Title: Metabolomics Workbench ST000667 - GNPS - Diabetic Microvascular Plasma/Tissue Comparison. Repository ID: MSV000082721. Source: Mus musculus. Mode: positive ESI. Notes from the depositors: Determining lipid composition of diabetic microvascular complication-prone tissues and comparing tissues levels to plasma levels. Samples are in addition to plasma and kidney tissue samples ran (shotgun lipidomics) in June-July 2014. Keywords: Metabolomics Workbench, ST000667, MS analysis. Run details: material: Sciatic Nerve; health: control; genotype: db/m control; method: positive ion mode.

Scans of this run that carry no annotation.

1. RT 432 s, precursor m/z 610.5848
m/z (Th): 610.5828; 575.4919; 592.5634; 338.2781; 264.2674; 339.2786; 312.2599; 313.2650; 59.0632; 311.2567; 574.5501; 337.2714; 562.5563; 593.5146; 534.5174; 574.4910; 282.2785; 337.2878; 592.4807; 593.4979; 340.2935; 573.4891; 252.2711; 264.2375; 328.3216; 574.5861; 311.2823; 593.4875
INTENSITY: 1000; 926; 416; 333; 292; 262; 246; 216; 194; 171; 141; 133; 125; 107; 87; 81; 65; 62; 57; 56; 53; 50; 43; 36; 33; 31; 23; 19

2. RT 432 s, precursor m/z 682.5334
m/z (Th): 682.5324; 337.2717; 361.2661; 665.5105; 647.5117; 385.2715; 647.4822; 337.2972; 293.2261; 363.2835; 187.1075; 311.2419; 105.0707; 287.2419; 263.2455
INTENSITY: 1000; 876; 341; 260; 234; 223; 160; 139; 130; 96; 69; 44; 39; 21; 20

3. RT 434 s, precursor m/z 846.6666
m/z (Th): 788.6140; 846.6646; 184.0739; 661.6021
INTENSITY: 1000; 138; 123; 24

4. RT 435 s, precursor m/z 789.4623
m/z (Th): 184.0737; 185.0767; 125.0003; 787.0821; 754.6161; 86.0979
INTENSITY: 1000; 125; 44; 35; 23; 22

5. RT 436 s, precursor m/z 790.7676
m/z (Th): 184.0736; 185.0768; 186.0780; 755.6193; 788.0801; 773.6301; 605.5475; 593.5683; 125.0002; 575.5579
INTENSITY: 1000; 458; 193; 150; 97; 86; 47; 42; 42; 37

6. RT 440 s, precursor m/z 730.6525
m/z (Th): 340.2931; 589.5480; 339.2893; 341.2962; 391.2808; 392.2834; 390.2767; 588.5425; 712.5530; 463.3001; 464.3043; 587.5388; 338.2766; 293.3021; 462.2968; 728.2217; 306.2862; 292.3004; 337.2731; 266.2556; 465.3159; 305.2834; 265.2518; 307.2928
INTENSITY: 1000; 856; 685; 627; 521; 338; 334; 103; 79; 69; 69; 59; 37; 36; 34; 33; 27; 25; 25; 23; 22; 21; 21; 20

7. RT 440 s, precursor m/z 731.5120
m/z (Th): 590.5547; 340.2923; 341.2949; 339.2879; 392.2815; 391.2801; 342.2988; 589.5492; 390.2760; 393.2862; 588.5421; 713.5568; 464.3030; 465.3106; 463.3015; 293.3022; 338.2797; 337.2720; 307.2891; 306.2864; 466.3188
INTENSITY: 1000; 797; 721; 419; 372; 367; 290; 193; 161; 151; 112; 68; 48; 43; 34; 33; 27; 23; 22; 21; 20

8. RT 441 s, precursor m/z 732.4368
m/z (Th): 591.5588; 340.2910; 341.2946; 342.2977; 590.5564; 392.2772; 339.2901; 391.2826; 589.5449; 393.2871; 466.3011; 588.5399; 390.2757; 394.2885; 343.3091; 343.2968; 184.0715; 293.3000; 464.2982; 308.3025; 307.2851; 306.2928; 338.2784; 465.3154; 83.0863; 109.1057; 385.2849; 341.3207
INTENSITY: 1000; 709; 673; 511; 463; 389; 317; 244; 216; 215; 137; 135; 131; 106; 85; 62; 44; 43; 41; 38; 38; 35; 33; 33; 30; 28; 27; 25

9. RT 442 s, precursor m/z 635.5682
m/z (Th): 618.5115; 600.5027; 338.2770; 337.2718; 340.2919; 339.2870; 336.2615; 335.2569; 526.4691; 617.5071; 246.2265; 263.2350; 550.6281; 262.2306; 261.2220; 599.4943; 311.2597; 264.2411
INTENSITY: 1000; 995; 731; 671; 118; 95; 94; 57; 37; 36; 29; 27; 25; 23; 23; 23; 21; 20

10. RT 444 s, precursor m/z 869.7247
m/z (Th): 811.6660; 184.0739; 684.5984; 869.7162; 626.5874; 793.6554
INTENSITY: 1000; 170; 133; 88; 51; 28

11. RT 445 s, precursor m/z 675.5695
m/z (Th): 675.5618; 59.0629; 598.5035; 261.2215; 377.2685; 658.5206
INTENSITY: 1000; 521; 251; 133; 80; 53

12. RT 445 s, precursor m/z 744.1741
m/z (Th): 264.2700; 252.2668; 340.3107; 339.3000; 339.2779
INTENSITY: 1000; 190; 166; 110; 55

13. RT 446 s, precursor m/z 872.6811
m/z (Th): 814.6281; 872.6794; 184.0731; 687.6193
INTENSITY: 1000; 201; 116; 24

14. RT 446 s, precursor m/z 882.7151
m/z (Th): 882.7098; 824.6484; 806.6410; 184.0747; 59.0625; 644.5897; 644.6088; 822.6446; 782.6387
INTENSITY: 1000; 769; 139; 97; 32; 29; 27; 18; 17

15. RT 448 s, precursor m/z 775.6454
m/z (Th): 775.6387; 613.5948; 595.5809; 184.0733; 59.0631; 634.5759; 612.5919; 594.5866; 717.5602; 185.0775; 632.5692; 577.5676; 339.2885; 633.5688; 576.5425; 186.0792; 340.2873; 757.6326; 758.6566
INTENSITY: 1000; 169; 133; 74; 45; 39; 37; 23; 20; 18; 12; 9; 8; 7; 6; 6; 6; 6; 5

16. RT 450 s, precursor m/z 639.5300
m/z (Th): 639.5207; 621.6041; 59.0629; 311.2542; 313.2726; 339.2932; 313.2806
INTENSITY: 1000; 820; 203; 140; 96; 92; 74

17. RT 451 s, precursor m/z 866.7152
m/z (Th): 866.7103; 790.6531; 628.6010; 808.6639; 184.0741; 59.0639; 610.5908; 264.2699; 646.6112; 863.9310; 262.2542
INTENSITY: 1000; 297; 137; 76; 51; 35; 33; 27; 19; 13; 12

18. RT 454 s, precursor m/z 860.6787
m/z (Th): 802.6246; 860.6699; 184.0734
INTENSITY: 1000; 340; 127

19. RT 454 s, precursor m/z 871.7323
m/z (Th): 813.6782; 871.7249; 184.0734; 686.6129
INTENSITY: 1000; 161; 160; 141

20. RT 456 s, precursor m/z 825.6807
m/z (Th): 790.6532; 825.6783; 808.6641; 628.6005; 184.0736; 610.5895; 262.2531; 646.6099; 264.2685
INTENSITY: 1000; 921; 658; 406; 218; 116; 74; 60; 58

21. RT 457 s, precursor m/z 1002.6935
m/z (Th): 1002.6934; 790.6451; 195.0367; 808.6601; 628.5991; 610.5967; 646.6133; 116.9683; 808.6031; 262.2498; 808.6218; 790.7229; 264.2610; 577.4960; 418.3413; 646.6422; 184.0737; 152.9911; 944.7159; 134.9812
INTENSITY: 1000; 335; 249; 197; 143; 48; 41; 29; 20; 17; 14; 13; 11; 11; 9; 9; 7; 7; 7; 7

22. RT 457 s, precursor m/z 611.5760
m/z (Th): 576.5048; 338.2770; 313.2741; 314.2770; 337.2732; 340.2930; 312.2612; 311.2575; 339.2885; 594.5142; 356.0698; 575.5018; 355.0692
INTENSITY: 1000; 242; 235; 234; 198; 185; 164; 156; 152; 88; 50; 38; 32

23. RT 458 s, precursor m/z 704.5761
m/z (Th): 313.2726; 392.2915; 563.5374; 307.2993; 257.2451; 285.2408; 686.5488; 436.2739; 466.3233; 702.3036
INTENSITY: 1000; 529; 272; 55; 38; 33; 31; 30; 24; 24

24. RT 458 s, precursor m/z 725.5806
m/z (Th): 592.5018; 452.3427; 708.5990; 664.4412; 576.4955; 725.5721; 59.0677; 59.0631
INTENSITY: 1000; 546; 410; 397; 247; 208; 118; 39

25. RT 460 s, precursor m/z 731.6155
m/z (Th): 339.2895; 340.2933; 590.5580; 392.2924; 393.2957; 463.3001; 713.5657; 308.3019; 307.2983; 462.2974; 294.3157; 295.3183; 589.5530; 467.3311; 265.2519; 729.2302; 266.2556; 135.1165; 466.3285; 572.5449
INTENSITY: 1000; 995; 598; 553; 550; 94; 88; 78; 71; 67; 53; 52; 52; 27; 27; 26; 25; 22; 22; 21

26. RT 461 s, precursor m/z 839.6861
m/z (Th): 839.6932; 821.6780; 184.0706; 641.5907; 659.6083; 654.5474; 641.6138; 822.6614
INTENSITY: 1000; 191; 139; 42; 37; 32; 13; 12

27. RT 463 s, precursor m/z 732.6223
m/z (Th): 340.2928; 339.2891; 341.2958; 591.5605; 393.2951; 394.2975; 392.2916; 590.5551; 463.2990; 714.5667; 308.3009; 464.3022; 589.5530; 307.2979; 295.3192; 309.3042; 294.3151; 462.2961; 730.2238; 266.2552
INTENSITY: 1000; 695; 629; 535; 529; 327; 327; 98; 71; 70; 69; 58; 52; 44; 42; 37; 34; 27; 26; 22

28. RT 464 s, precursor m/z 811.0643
m/z (Th): 648.6268; 630.6167; 284.2943; 612.6055; 792.6626; 266.2863
INTENSITY: 1000; 804; 43; 43; 40; 23

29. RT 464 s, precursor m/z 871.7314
m/z (Th): 813.6807; 184.0730; 871.7370
INTENSITY: 1000; 168; 114

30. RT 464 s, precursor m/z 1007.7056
m/z (Th): 813.6791; 1007.7091; 184.0730
INTENSITY: 1000; 202; 126

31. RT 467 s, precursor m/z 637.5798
m/z (Th): 602.5194; 340.2916; 338.2757; 339.2887; 337.2726; 620.5303; 601.5157
INTENSITY: 1000; 286; 270; 250; 232; 201; 31

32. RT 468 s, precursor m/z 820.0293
m/z (Th): 784.6537; 802.6633; 184.0727; 622.6004; 604.5906; 185.0754; 186.0770; 621.5979; 603.5874; 264.2681; 602.5836; 265.2705; 620.5920; 640.6083; 592.5908; 606.6084; 782.6468
INTENSITY: 1000; 526; 331; 241; 207; 122; 83; 75; 64; 55; 53; 52; 38; 30; 28; 26; 20

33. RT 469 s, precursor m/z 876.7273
m/z (Th): 818.6500; 817.6465; 184.0726; 185.0768
INTENSITY: 1000; 132; 95; 21

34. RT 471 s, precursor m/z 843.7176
m/z (Th): 184.0737; 808.6616; 826.6700; 646.6092; 628.5980; 185.0764; 264.2682; 616.5983; 840.9395; 664.6161; 630.6100
INTENSITY: 1000; 937; 488; 339; 258; 170; 56; 49; 39; 33; 30

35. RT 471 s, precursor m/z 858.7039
m/z (Th): 858.7054; 673.6127; 782.6332; 800.6562; 620.5954; 602.5865; 195.0363; 59.0630; 696.6498; 659.6011; 524.8237; 184.0719; 661.6623
INTENSITY: 1000; 430; 100; 58; 51; 36; 32; 28; 20; 20; 17; 17; 13

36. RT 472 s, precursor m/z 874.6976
m/z (Th): 816.6522; 874.6964; 184.0736; 815.6917
INTENSITY: 1000; 201; 134; 35

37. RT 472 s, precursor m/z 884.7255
m/z (Th): 884.7200; 816.6537; 826.6650; 646.6024; 184.0755; 808.6884; 628.6144; 816.7498; 808.6453; 816.6953; 699.5303; 59.0630; 824.6926; 816.6100
INTENSITY: 1000; 167; 107; 68; 43; 41; 33; 30; 25; 19; 18; 13; 10; 7

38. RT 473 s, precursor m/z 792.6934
m/z (Th): 264.2684; 612.6034; 630.6147; 614.6187; 282.2784; 184.0727; 600.6060; 252.2674; 790.1209; 185.0762
INTENSITY: 1000; 631; 296; 157; 92; 80; 80; 74; 47; 32

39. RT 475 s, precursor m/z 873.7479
m/z (Th): 815.6931; 688.6273; 873.7379; 184.0729; 687.6266; 868.6849; 630.6203
INTENSITY: 1000; 798; 262; 160; 81; 36; 34

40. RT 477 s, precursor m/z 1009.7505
m/z (Th): 815.6938; 184.0716; 814.6956
INTENSITY: 1000; 114; 24

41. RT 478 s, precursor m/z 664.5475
m/z (Th): 664.5515; 393.2971; 367.2875; 629.5424; 559.4740; 573.4850; 646.6003; 628.5941; 545.4525; 262.2545; 647.5284; 628.5484; 379.2829; 587.4969; 646.6166; 407.3160; 573.5040; 647.5627; 549.4899; 662.4135; 250.2609; 608.3888; 314.2755; 395.3152; 647.5094; 263.2324; 419.3107; 391.3235
INTENSITY: 1000; 298; 269; 131; 129; 122; 99; 85; 84; 73; 73; 70; 60; 59; 57; 54; 48; 45; 41; 36; 33; 29; 28; 28; 27; 27; 24; 23

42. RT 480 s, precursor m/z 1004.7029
m/z (Th): 1004.7032; 792.6669; 195.0362; 810.6752; 630.6177; 612.5977; 648.6299; 264.2707; 116.9673
INTENSITY: 1000; 385; 256; 189; 122; 38; 33; 32; 16

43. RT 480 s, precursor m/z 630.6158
m/z (Th): 630.6125; 264.2696; 612.6013; 262.2556; 282.2810; 252.2689; 339.2939; 313.2759; 280.2631; 250.2567; 600.6052
INTENSITY: 1000; 464; 120; 100; 55; 54; 36; 30; 20; 18; 17

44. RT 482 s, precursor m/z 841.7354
m/z (Th): 184.0744; 823.6809; 661.6290; 643.6183; 264.2695; 660.6260; 631.6187; 642.6122; 830.6570; 679.6393; 265.2727; 645.6343
INTENSITY: 1000; 986; 303; 255; 56; 49; 48; 48; 35; 32; 30; 27

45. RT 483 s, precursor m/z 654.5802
m/z (Th): 382.3029; 383.3062; 549.4766; 381.2984; 577.5096; 59.0637; 548.4714; 355.2795; 354.2694; 356.2881; 380.2898; 353.2714; 379.2881; 547.4689; 357.2903; 576.5031; 408.3188; 636.6307; 238.2250; 637.5239; 237.2187; 409.3171; 437.3538; 121.1034; 411.3440; 135.1170; 83.0883; 549.5167
INTENSITY: 1000; 683; 672; 554; 313; 298; 246; 203; 142; 134; 130; 101; 89; 73; 69; 60; 58; 50; 49; 45; 44; 37; 33; 31; 29; 28; 24; 21

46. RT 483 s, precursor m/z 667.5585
m/z (Th): 667.5539; 649.6268; 59.0646; 310.3134; 648.6222; 292.2955; 631.6089; 385.3749; 311.3252; 293.3011; 59.0864; 356.3442
INTENSITY: 1000; 374; 160; 35; 27; 22; 16; 13; 12; 11; 9; 9

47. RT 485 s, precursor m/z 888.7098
m/z (Th): 830.6584; 888.7039; 184.0731
INTENSITY: 1000; 266; 106

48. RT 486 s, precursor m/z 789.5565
m/z (Th): 648.6003; 627.6385; 626.6342; 609.6259; 195.0353; 608.6238; 604.5394; 607.6163; 625.6268; 789.5481; 184.0723; 647.5779; 610.5843; 592.5720; 647.6062; 591.6113; 606.6177; 787.1288; 284.2969; 341.3626; 772.6120; 286.2994; 185.0755; 285.2964; 624.6310; 591.5807; 771.6848; 590.6307
INTENSITY: 1000; 741; 628; 500; 488; 411; 364; 304; 302; 253; 235; 81; 76; 71; 71; 59; 54; 54; 51; 49; 47; 41; 38; 35; 31; 30; 29; 29

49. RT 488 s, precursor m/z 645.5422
m/z (Th): 645.5400; 341.3027; 287.2357; 627.5351; 269.2273; 361.2751; 203.1776; 259.2405; 245.2245; 171.1179; 189.1629; 185.1303; 175.1459; 145.0997; 285.2808; 643.4896; 133.1014; 119.0862; 187.1490; 213.1596; 147.1161; 379.2921; 362.2711; 201.1590; 259.2098; 131.0856
INTENSITY: 1000; 241; 162; 68; 61; 52; 34; 15; 12; 11; 11; 9; 9; 8; 6; 6; 6; 6; 6; 6; 5; 5; 5; 5; 5; 5

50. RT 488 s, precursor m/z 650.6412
m/z (Th): 650.6354; 632.6232; 284.2927; 614.6046; 266.2849; 341.3096; 327.2898; 366.3665; 633.5348; 615.5217; 615.5496
INTENSITY: 1000; 946; 126; 55; 50; 37; 30; 24; 20; 20; 20

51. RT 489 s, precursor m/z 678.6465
m/z (Th): 381.2980; 407.3132; 573.4826; 379.2831; 601.5151; 661.5355; 263.2362; 545.4523; 435.3490; 245.2250; 643.5286
INTENSITY: 1000; 767; 679; 610; 396; 175; 88; 37; 35; 30; 28
